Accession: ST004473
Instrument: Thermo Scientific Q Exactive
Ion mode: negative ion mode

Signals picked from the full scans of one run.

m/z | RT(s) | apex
500.279 | 164 | 5.7e6
98.967 | 164 | 2.8e6
243.160 | 164 | 2.2e6
257.176 | 164 | 2.2e6
578.303 | 165 | 1.7e7
530.302 | 165 | 1.5e7
558.334 | 165 | 1.1e7
554.303 | 165 | 6.4e6
602.303 | 165 | 5.5e6
524.279 | 165 | 4.5e6
480.310 | 165 | 4.3e6
452.279 | 165 | 3.9e6
599.321 | 165 | 3.2e6
619.290 | 165 | 2.2e6
323.091 | 165 | 1.7e6
556.318 | 165 | 1.7e6
140.976 | 168 | 5.7e6
142.973 | 168 | 5.4e6
197.973 | 168 | 2.4e6
70.946 | 168 | 4.5e6
72.943 | 168 | 3.9e6
89.970 | 168 | 2.3e6
195.976 | 168 | 4.9e6
193.979 | 168 | 3.9e6
87.973 | 168 | 3.3e6
144.970 | 168 | 1.8e6
218.104 | 175 | 1.9e6
143.071 | 177 | 1.6e6
89.024 | 180 | 2.5e6
141.017 | 192 | 3.8e6
155.002 | 192 | 2.8e6
86.000 | 192 | 2.1e6
119.035 | 193 | 4.7e6
254.982 | 194 | 1.0e7
158.061 | 224 | 1.2e7
255.233 | 225 | 9.2e6
80.917 | 226 | 2.3e6
78.919 | 226 | 2.1e6
117.019 | 236 | 1.9e6
248.998 | 236 | 1.7e6
